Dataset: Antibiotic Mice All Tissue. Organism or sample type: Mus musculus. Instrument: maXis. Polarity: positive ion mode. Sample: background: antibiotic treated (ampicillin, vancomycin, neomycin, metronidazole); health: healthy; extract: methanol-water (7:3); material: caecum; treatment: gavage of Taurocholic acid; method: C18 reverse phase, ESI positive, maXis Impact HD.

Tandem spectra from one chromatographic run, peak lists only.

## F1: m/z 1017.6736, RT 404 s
(104.1037 175)
(184.0696 879)
(438.2910 1000)
(439.2919 92)
(440.3081 138)
(459.2380 134)
(478.3266 89)
(496.1828 73)
(496.2618 76)
(496.3304 713)
(497.3041 84)
(497.3405 179)
(498.3165 68)
(502.2803 96)
(518.3179 467)
(519.3141 212)
(522.3458 874)
(523.3477 131)
(536.3568 104)
(544.3274 70)
(1013.6376 77)
(1017.6744 131)

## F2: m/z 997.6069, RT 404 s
(104.1049 271)
(105.1057 81)
(184.0197 77)
(184.0691 1000)
(339.2749 83)
(438.2845 83)
(480.2989 173)
(481.3052 69)
(496.3310 270)
(497.3363 253)
(498.3467 127)
(504.3384 76)
(518.3169 755)
(519.2757 68)
(519.3220 214)
(520.3264 106)
(522.3464 979)
(523.3514 193)
(544.3206 74)
(545.3355 94)
(834.0977 74)
(993.6935 94)

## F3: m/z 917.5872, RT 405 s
(216.0571 33)
(266.2820 29)
(284.2905 41)
(308.2920 34)
(339.2830 494)
(340.2894 105)
(341.2927 20)
(395.2468 35)
(419.2486 74)
(420.2836 52)
(438.2902 526)
(439.2932 129)
(462.2913 219)
(463.2943 58)
(480.3025 1000)
(481.3085 219)
(482.3128 42)
(544.3330 82)
(545.3348 35)

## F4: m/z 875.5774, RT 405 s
(155.0089 30)
(198.0498 21)
(266.2810 98)
(284.2898 119)
(285.2915 34)
(364.2551 21)
(395.2520 39)
(420.2819 101)
(421.2838 33)
(438.2919 1000)
(439.2941 193)
(440.3004 41)

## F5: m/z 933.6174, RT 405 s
(104.1064 33)
(184.0690 136)
(339.2797 22)
(438.2908 65)
(478.3177 34)
(496.3317 1000)
(497.3366 311)
(498.3429 46)

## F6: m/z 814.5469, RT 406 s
(86.0952 26)
(104.1067 321)
(105.1140 29)
(438.2940 20)
(439.2935 32)
(459.2434 391)
(460.2480 74)
(518.3131 1000)
(519.3190 225)
(520.3210 56)

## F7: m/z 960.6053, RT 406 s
(104.1037 86)
(184.0702 1000)
(185.0741 38)
(216.0545 31)
(339.2773 217)
(340.2877 57)
(341.2964 32)
(438.2917 74)
(462.2947 135)
(463.2967 59)
(471.2626 31)
(480.2953 439)
(481.3016 145)
(482.3006 42)
(496.3382 38)
(504.3330 44)
(518.3297 45)
(520.3306 78)
(522.3483 708)
(523.3416 207)
(524.2618 32)
(593.3425 42)

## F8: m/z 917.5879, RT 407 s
(142.0230 79)
(155.0115 52)
(211.1367 51)
(266.2806 91)
(284.2911 67)
(339.2327 51)
(339.2872 673)
(340.2915 146)
(417.2333 64)
(419.2490 89)
(420.2749 54)
(438.2926 605)
(439.2941 218)
(460.2751 103)
(462.2506 61)
(462.2901 199)
(480.3058 1000)
(481.3072 233)
(482.2653 59)
(482.3128 103)
(518.3116 47)
(544.3350 48)

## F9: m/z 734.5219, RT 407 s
(155.0080 86)
(184.0711 28)
(198.0431 29)
(266.2789 564)
(267.2838 100)
(284.2885 302)
(285.2945 46)
(286.2936 26)
(364.2599 112)
(420.2818 229)
(421.2856 47)
(438.1834 22)
(438.2909 1000)
(439.2962 267)
(440.2963 62)

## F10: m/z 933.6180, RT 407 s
(104.0802 27)
(104.1084 154)
(184.0717 211)
(207.0806 30)
(263.1387 27)
(266.2791 59)
(279.1079 32)
(289.1722 26)
(300.1431 31)
(315.1243 28)
(342.2053 29)
(422.2259 29)
(438.2937 149)
(439.2839 70)
(440.1881 32)
(449.2488 29)
(496.3360 1000)
(497.3350 441)
(498.3539 78)
(563.2671 31)
(563.3462 33)
(869.3826 43)

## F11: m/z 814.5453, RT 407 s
(104.1060 332)
(120.0841 24)
(146.9724 33)
(154.9990 25)
(206.0990 22)
(217.1308 26)
(230.1278 29)
(243.1251 26)
(261.1089 22)
(300.1474 21)
(315.1865 22)
(319.1687 22)
(362.1145 22)
(438.2404 21)
(438.2965 27)
(459.2437 441)
(460.2455 114)
(461.2495 29)
(461.2813 28)
(518.3139 1000)
(519.3217 372)
(520.3233 41)

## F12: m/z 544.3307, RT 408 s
(104.1077 347)
(105.1098 116)
(120.0821 64)
(146.1034 45)
(146.9778 296)
(175.1151 45)
(183.1515 62)
(184.0698 625)
(215.1125 48)
(251.1440 64)
(271.2407 50)
(285.1523 48)
(339.2853 234)
(340.2859 45)
(442.2393 70)
(470.3180 46)
(485.1710 47)
(485.2535 1000)
(486.2102 54)
(486.2604 298)
(487.2627 60)
(544.3234 96)

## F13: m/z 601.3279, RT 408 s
(81.0682 50)
(98.9832 125)
(109.0283 32)
(109.1023 39)
(129.0701 32)
(153.1653 40)
(155.0081 268)
(165.0829 39)
(165.1561 35)
(167.0628 50)
(173.0158 98)
(179.1834 40)
(184.2147 34)
(191.1045 41)
(199.0188 102)
(217.0285 50)
(267.2635 40)
(317.0560 43)
(341.2990 1000)
(342.3047 111)
(343.3118 42)
(369.3528 36)

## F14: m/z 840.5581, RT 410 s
(104.1085 427)
(147.0778 65)
(159.0889 79)
(176.0345 47)
(184.0708 181)
(185.0148 49)
(212.1369 49)
(217.0828 58)
(220.0653 64)
(321.1531 52)
(325.1208 45)
(326.1024 51)
(485.2659 384)
(518.3331 65)
(522.3510 293)
(523.3552 113)
(543.0777 59)
(544.2562 79)
(544.3323 1000)
(545.3300 276)
(546.3438 49)
(571.3306 56)

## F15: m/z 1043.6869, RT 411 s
(104.1056 73)
(184.0707 42)
(504.3374 27)
(522.3473 1000)
(523.3504 276)
(524.3520 54)
(625.4447 29)
(1043.6890 238)

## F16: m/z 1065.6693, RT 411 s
(91.8957 23)
(104.1065 269)
(105.1058 34)
(173.1279 25)
(448.3086 35)
(466.3209 103)
(480.3048 47)
(482.3047 27)
(482.3519 121)
(483.3530 30)
(485.2527 25)
(486.2620 51)
(518.3502 22)
(522.3433 164)
(523.3447 44)
(524.3716 24)
(536.3767 24)
(544.2441 27)
(544.3275 1000)
(545.3312 318)
(546.3395 61)
(1065.6680 183)

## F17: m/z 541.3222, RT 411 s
(86.0962 43)
(104.1065 618)
(105.1084 24)
(146.9811 85)
(339.2833 67)
(475.2098 22)
(485.2552 1000)
(486.2564 60)
(504.3366 34)

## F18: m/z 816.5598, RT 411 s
(104.1052 511)
(131.0766 26)
(173.1243 28)
(184.0717 104)
(185.0725 31)
(201.1210 44)
(270.1526 32)
(274.1196 32)
(306.2775 26)
(314.1645 27)
(324.0898 25)
(485.2563 575)
(486.2623 108)
(497.3195 27)
(504.3243 28)
(518.3089 58)
(522.3416 53)
(539.2343 25)
(544.2510 29)
(544.3271 1000)
(545.3284 416)
(546.3194 36)

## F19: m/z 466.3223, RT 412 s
(84.0821 62)
(97.1013 79)
(98.9823 186)
(110.0955 42)
(111.1203 49)
(142.0216 89)
(149.1289 48)
(155.0090 112)
(173.0140 64)
(175.1412 46)
(187.0338 51)
(198.0512 81)
(236.0610 43)
(292.2933 1000)
(293.2998 192)
(294.2927 53)
(296.2869 98)
(297.2974 47)
(310.3057 172)
(327.2852 327)
(328.2794 59)
(337.2817 58)

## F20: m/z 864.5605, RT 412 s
(86.0966 28)
(104.0843 38)
(104.1060 382)
(136.0706 35)
(159.0882 26)
(162.0199 27)
(187.1057 35)
(203.0812 31)
(482.3553 33)
(485.1682 41)
(485.2563 262)
(486.2569 69)
(522.3363 47)
(540.3743 26)
(544.2567 26)
(544.3292 1000)
(545.3356 200)
(546.3375 46)
(644.0104 26)
(695.7303 33)
(859.8052 30)

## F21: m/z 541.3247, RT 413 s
(86.0854 37)
(104.1070 488)
(146.9763 42)
(339.2868 77)
(372.1709 22)
(441.2309 24)
(485.2573 1000)
(486.2554 92)

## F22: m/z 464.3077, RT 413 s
(84.0798 25)
(98.0965 21)
(98.9844 54)
(109.1010 36)
(155.0087 87)
(292.2955 1000)
(293.2998 220)
(310.3070 250)
(311.3130 49)
(390.2698 41)
(446.2875 22)
(464.3077 47)

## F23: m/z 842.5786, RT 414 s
(104.1074 242)
(105.1087 31)
(159.0981 39)
(171.1033 29)
(184.0752 86)
(207.9969 40)
(315.1971 34)
(341.2841 35)
(443.2359 36)
(480.3355 29)
(483.2410 37)
(485.1938 44)
(485.2551 384)
(486.2623 84)
(487.2536 30)
(502.3154 82)
(503.3237 46)
(522.3665 45)
(542.3009 30)
(544.3292 1000)
(545.3337 189)
(546.3397 56)

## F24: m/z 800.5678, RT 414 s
(86.0971 25)
(104.1066 324)
(143.0822 30)
(155.0803 25)
(184.0715 72)
(236.1437 31)
(279.2337 27)
(334.2828 26)
(443.1477 29)
(443.2025 50)
(443.2476 307)
(444.2470 126)
(445.2630 103)
(446.2692 41)
(465.2938 36)
(473.2716 34)
(502.1658 26)
(502.2314 50)
(502.3216 1000)
(503.3258 266)
(504.3315 170)
(506.3438 25)

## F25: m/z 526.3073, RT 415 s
(95.0847 36)
(104.1056 22)
(109.1000 38)
(123.1169 24)
(155.0081 24)
(173.0176 55)
(184.0714 165)
(185.0744 77)
(186.0751 30)
(267.2636 45)
(285.2751 67)
(341.2993 1000)
(342.3019 240)
(343.3027 25)
(354.2940 61)

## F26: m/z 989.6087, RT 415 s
(184.0715 40)
(292.2964 40)
(310.3061 36)
(341.3010 323)
(342.3023 88)
(446.3009 45)
(464.3088 1000)
(465.3129 301)
(466.3178 50)
(486.2924 25)
(522.3501 114)
(523.3456 51)
(526.3107 67)
(527.2934 29)

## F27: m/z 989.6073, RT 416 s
(173.0177 30)
(198.0532 21)
(292.2954 99)
(310.3052 48)
(341.2986 343)
(342.3034 138)
(390.2639 20)
(391.2861 21)
(446.2946 54)
(464.1954 24)
(464.3089 1000)
(465.3090 209)
(466.3127 60)
(505.3549 23)
(522.3055 24)
(522.3456 170)
(523.3488 58)
(526.3170 31)
(528.2771 40)
(973.4975 21)

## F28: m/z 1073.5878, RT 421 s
(104.1075 50)
(106.0482 53)
(184.0707 44)
(208.0019 26)
(260.0468 37)
(341.3004 169)
(421.2701 76)
(422.2705 36)
(443.2443 25)
(461.2558 64)
(508.2956 57)
(509.3089 40)
(510.3375 25)
(526.3030 175)
(527.3141 38)
(530.3484 37)
(548.2863 1000)
(548.3613 516)
(549.2918 325)
(549.3688 193)
(550.2925 103)
(550.3713 35)

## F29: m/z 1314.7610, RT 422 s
(508.3009 44)
(510.3497 29)
(526.3055 1000)
(527.1946 23)
(527.3133 178)
(528.3091 64)
(1051.5266 25)
(1051.6085 206)
(1052.6223 99)
(1053.6133 47)

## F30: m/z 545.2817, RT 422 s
(104.1062 344)
(184.0706 1000)
(207.9939 75)
(258.1068 27)
(341.2983 103)
(342.3022 21)
(443.2400 20)
(461.2554 139)
(477.2202 37)
(530.3521 106)
(534.2400 22)

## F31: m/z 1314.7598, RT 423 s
(106.0489 40)
(482.3199 37)
(496.3133 31)
(507.3579 30)
(508.2930 36)
(509.2952 36)
(510.3280 33)
(523.3748 28)
(525.3764 28)
(526.2200 29)
(526.3076 1000)
(527.3117 417)
(528.2738 28)
(528.3104 50)
(549.3658 28)
(1051.6039 244)
(1052.5989 174)
(1053.5929 59)
(1053.6421 51)

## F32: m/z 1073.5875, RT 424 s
(155.0088 29)
(184.0701 38)
(207.1389 20)
(260.0504 20)
(341.2988 160)
(354.2977 28)
(421.2202 23)
(421.2704 65)
(422.2657 39)
(443.2460 37)
(508.2972 57)
(508.3720 21)
(509.2899 26)
(526.3134 139)
(530.2711 38)
(548.2880 1000)
(548.3618 250)
(549.2899 376)
(549.3580 63)
(550.2997 29)
(550.3693 24)
(984.5295 21)

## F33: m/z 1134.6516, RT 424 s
(106.0478 93)
(107.0526 47)
(159.0894 65)
(242.0314 40)
(306.1412 40)
(341.3028 520)
(342.3011 62)
(354.2833 60)
(421.2707 196)
(422.2727 55)
(443.2200 42)
(508.2942 534)
(509.3079 92)
(526.2323 50)
(526.3058 1000)
(527.3072 362)
(528.2794 45)
(529.3595 41)
(548.3085 44)
(582.2399 42)
(672.3523 44)
(825.9007 40)

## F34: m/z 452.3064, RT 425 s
(84.0624 42)
(93.0697 44)
(95.0828 111)
(98.9863 71)
(109.0977 77)
(119.0843 50)
(120.0094 109)
(120.9962 124)
(121.0954 104)
(124.9992 48)
(133.0642 46)
(155.0130 107)
(162.0235 148)
(173.1265 50)
(197.1217 42)
(249.1603 46)
(280.2937 1000)
(281.2986 276)
(298.3074 223)
(299.3180 46)
(434.2952 67)
(452.3096 93)

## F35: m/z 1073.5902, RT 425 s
(98.9832 22)
(184.0709 54)
(207.9928 34)
(322.1974 26)
(341.2725 31)
(341.3014 81)
(421.2621 29)
(443.2431 22)
(443.2679 23)
(461.2495 24)
(482.2991 26)
(496.3274 54)
(508.2975 26)
(526.2975 55)
(527.3085 27)
(544.3236 26)
(548.2888 1000)
(548.3766 165)
(549.2924 415)
(550.2983 44)
(552.3282 24)
(572.2752 24)

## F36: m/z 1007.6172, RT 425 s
(216.0628 26)
(341.2992 1000)
(342.3020 253)
(421.2663 24)
(482.3181 297)
(483.3180 102)
(526.3192 28)
(548.2892 29)

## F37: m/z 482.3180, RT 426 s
(95.0845 120)
(97.1000 48)
(103.0761 23)
(109.1001 80)
(111.1170 36)
(117.0918 23)
(123.1147 42)
(137.1315 45)
(165.1592 20)
(184.0692 47)
(249.2544 26)
(267.2645 45)
(285.2746 117)
(303.2835 24)
(310.3065 158)
(311.3078 41)
(341.2994 1000)
(342.3027 247)
(343.3045 39)

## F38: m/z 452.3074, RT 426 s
(81.0668 47)
(95.0793 40)
(98.9849 90)
(123.1131 51)
(147.1131 65)
(155.0101 133)
(156.0097 47)
(163.1141 43)
(191.1476 42)
(214.1122 41)
(215.1771 53)
(277.1085 71)
(280.2945 1000)
(281.2649 55)
(281.2995 123)
(298.3048 256)
(299.3127 62)
(434.2720 50)

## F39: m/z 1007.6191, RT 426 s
(341.3009 1000)
(342.3033 257)
(482.3201 405)
(483.3174 98)
(526.3046 31)
(548.2943 28)

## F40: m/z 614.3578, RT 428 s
(122.0578 101)
(137.0584 1000)
(138.0626 105)
(158.0800 144)
(161.0562 99)
(176.0892 158)
(177.0904 154)
(178.0959 85)
(191.1072 65)
(199.0123 101)
(203.0700 131)
(205.1229 94)
(233.0760 99)
(273.1057 74)
(277.0714 119)
(341.2958 267)
(342.3018 71)
(441.2910 65)
(441.3290 447)
(466.3438 101)
(467.3367 87)
(560.3363 82)

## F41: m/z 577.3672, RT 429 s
(81.0713 67)
(135.1145 73)
(137.0577 1000)
(151.0738 174)
(152.0568 67)
(161.0602 412)
(163.0728 133)
(175.0752 100)
(177.0893 672)
(178.0864 80)
(179.0662 133)
(184.0719 296)
(191.1057 186)
(203.0656 297)
(204.0666 77)
(215.1740 77)
(231.0547 123)
(233.0793 250)
(257.1194 65)
(259.0565 67)
(277.0705 191)
(466.3419 64)

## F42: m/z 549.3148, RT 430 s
(104.1049 65)
(120.9628 76)
(155.0045 124)
(173.1262 63)
(184.0718 402)
(189.9914 109)
(207.9664 75)
(207.9935 513)
(211.1475 73)
(293.2832 166)
(341.2975 286)
(342.2903 93)
(346.1632 74)
(365.3025 87)
(367.3194 698)
(443.2467 348)
(444.2454 67)
(447.2794 122)
(461.2597 1000)
(462.2590 358)
(530.2801 74)
(530.3568 66)

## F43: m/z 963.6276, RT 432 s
(341.3008 296)
(342.3041 74)
(421.2678 37)
(464.3073 196)
(465.3154 34)
(482.3191 1000)
(483.3223 234)
(484.3239 44)

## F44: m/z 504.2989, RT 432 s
(83.0372 44)
(109.1006 46)
(120.9655 167)
(133.0679 42)
(146.0001 54)
(149.1282 54)
(176.9879 158)
(181.0226 44)
(184.0730 46)
(194.9997 604)
(196.0048 81)
(308.9398 65)
(341.2990 582)
(342.3058 204)
(381.2856 114)
(443.2513 253)
(460.2169 76)
(461.2591 1000)
(462.2151 57)
(462.2591 289)
(477.2183 98)
(504.2956 72)

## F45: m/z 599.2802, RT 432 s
(104.1076 83)
(184.0713 312)
(242.1291 21)
(285.1526 22)
(299.1327 59)
(300.1326 31)
(313.0760 20)
(313.1491 1000)
(314.1492 131)
(315.1592 34)
(341.2986 36)

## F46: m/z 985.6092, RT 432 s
(155.0108 24)
(201.1199 21)
(201.1736 26)
(215.1299 40)
(234.1039 21)
(341.2983 115)
(421.2544 38)
(443.2429 37)
(444.2505 26)
(461.2554 76)
(462.2688 29)
(464.3167 26)
(465.3117 22)
(482.3210 198)
(483.3346 35)
(504.2177 43)
(504.3021 1000)
(505.2341 22)
(505.3040 266)
(506.3127 52)
(519.3336 22)
(526.2953 40)

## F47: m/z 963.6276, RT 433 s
(341.3000 245)
(342.3024 53)
(421.2667 32)
(464.3080 168)
(465.3117 44)
(482.3185 1000)
(483.3225 242)
(484.3250 39)

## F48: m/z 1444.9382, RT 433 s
(464.3000 22)
(482.3190 728)
(483.3217 196)
(484.3285 41)
(963.6301 1000)
(964.5344 36)
(964.6292 440)
(965.6326 126)
(966.6433 56)
(1444.9287 43)

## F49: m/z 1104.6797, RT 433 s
(310.3018 22)
(341.2982 176)
(342.2968 41)
(343.3029 26)
(421.2529 21)
(422.2652 23)
(464.2309 21)
(464.3039 122)
(465.3095 52)
(482.3157 1000)
(483.3210 239)
(484.3254 54)

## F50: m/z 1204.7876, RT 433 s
(341.3009 40)
(464.3065 39)
(482.3164 1000)
(483.3172 240)
(484.3197 46)
(963.5325 30)
(963.6262 222)
(964.6330 131)
(965.6383 49)

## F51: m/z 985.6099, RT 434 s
(95.0825 24)
(184.0767 27)
(311.3057 23)
(341.2962 178)
(342.2988 86)
(367.3114 23)
(368.3228 27)
(443.2431 27)
(461.2575 150)
(462.2460 50)
(464.3003 72)
(465.3019 24)
(482.3168 198)
(483.3236 90)
(504.2971 1000)
(505.2508 30)
(505.3052 343)
(506.3123 49)
(508.3541 29)
(524.3674 48)

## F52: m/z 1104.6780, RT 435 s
(184.0771 67)
(216.0638 63)
(310.3120 31)
(341.3007 215)
(343.3005 37)
(360.2011 38)
(464.2982 201)
(465.3094 30)
(482.3173 1000)
(483.3155 184)
(484.3172 71)
(504.2878 37)
(524.3674 64)
(525.3635 50)
(547.3245 45)
(677.3057 33)
(679.3654 38)

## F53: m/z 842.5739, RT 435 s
(86.0968 29)
(146.9795 78)
(341.3004 47)
(487.2722 333)
(488.2756 97)
(546.3448 1000)
(547.3498 283)
(548.3501 34)

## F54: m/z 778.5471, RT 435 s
(86.0891 26)
(110.0674 28)
(155.0075 50)
(184.0692 279)
(203.0893 26)
(216.0587 140)
(310.3050 87)
(339.2744 27)
(341.2543 61)
(341.3001 1000)
(342.3029 309)
(421.2656 76)
(464.2563 35)
(464.3078 188)
(465.3129 44)
(475.1548 26)
(482.2545 43)
(482.3189 487)
(483.3229 74)
(484.3224 32)
(524.3635 34)
(546.3453 77)

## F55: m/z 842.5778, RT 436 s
(146.9811 129)
(341.2980 51)
(487.2727 383)
(488.2735 93)
(546.2604 30)
(546.3470 1000)
(547.3500 351)
(548.3530 48)

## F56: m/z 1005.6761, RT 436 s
(184.0704 747)
(341.2990 72)
(342.3062 33)
(421.2666 26)
(465.3238 23)
(482.3174 201)
(483.3224 50)
(524.2858 44)
(524.3626 1000)
(525.3698 269)
(526.2764 40)
(526.3660 56)
(527.2818 22)
(527.3787 23)
(546.3458 33)

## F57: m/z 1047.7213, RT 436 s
(104.1074 57)
(184.0701 883)
(185.0639 58)
(190.1107 46)
(203.0859 49)
(203.1050 95)
(341.2995 56)
(482.3096 76)
(488.2392 59)
(524.3649 1000)
(525.3688 214)
(526.3150 74)
(546.3452 217)
(570.2822 95)
(629.3522 51)

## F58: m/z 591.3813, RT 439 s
(130.0591 29)
(141.0135 45)
(149.0602 38)
(151.0744 1000)
(152.0775 123)
(153.0786 36)
(175.0727 302)
(176.0734 34)
(177.0906 124)
(191.0729 32)
(191.1044 263)
(192.1012 61)
(205.1177 117)
(215.0660 31)
(216.0686 45)
(217.0824 172)
(219.1232 29)
(247.0945 71)
(291.0872 109)
(480.3616 41)
(481.3542 53)
(555.3726 37)

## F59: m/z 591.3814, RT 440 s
(109.1022 21)
(141.0151 22)
(151.0740 1000)
(152.0776 113)
(175.0720 166)
(176.0797 23)
(177.0900 31)
(191.1034 314)
(204.0730 26)
(205.1207 101)
(206.1252 26)
(216.0736 36)
(217.0303 21)
(217.0831 77)
(247.0926 42)
(248.0959 33)
(291.0829 84)
(293.1035 53)
(480.3558 71)
(481.3560 38)

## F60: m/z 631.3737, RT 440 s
(81.0644 39)
(104.1066 49)
(120.0500 46)
(120.9632 39)
(145.0188 44)
(151.0733 79)
(152.0753 75)
(162.9999 54)
(174.1277 46)
(191.0967 48)
(199.0195 162)
(204.1252 41)
(207.0787 44)
(256.0908 44)
(280.2284 63)
(321.2618 44)
(390.2637 52)
(455.3414 1000)
(456.3535 228)
(481.3571 40)
(613.3608 75)
(631.3750 319)

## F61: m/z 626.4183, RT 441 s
(141.0162 62)
(147.0399 53)
(151.0745 1000)
(152.0804 89)
(165.0852 55)
(173.1311 62)
(175.0759 96)
(176.0823 74)
(177.0860 66)
(177.1679 47)
(184.0686 74)
(191.1026 255)
(247.0817 69)
(278.2261 49)
(282.2770 91)
(289.0880 48)
(291.9134 50)
(321.2386 49)
(322.0164 49)
(480.3654 59)
(623.0276 231)
(624.0095 90)

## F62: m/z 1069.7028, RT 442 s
(104.0881 18)
(104.1046 82)
(184.0717 18)
(231.2099 20)
(524.3610 177)
(525.3686 54)
(526.4337 18)
(538.3810 66)
(546.2369 23)
(546.3440 712)
(547.3512 331)
(548.3368 57)
(548.3990 18)
(549.3387 18)
(813.0237 19)
(1047.6987 22)
(1066.7035 20)
(1069.7023 1000)

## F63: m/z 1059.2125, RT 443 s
(104.1069 76)
(184.0763 38)
(524.2666 28)
(524.3633 1000)
(525.3621 281)
(526.3653 41)
(546.3419 292)
(547.3580 57)
(627.1299 29)
(1047.7295 331)
(1048.7197 228)
(1048.7493 231)
(1049.7083 111)
(1050.7281 40)
(1055.7799 28)
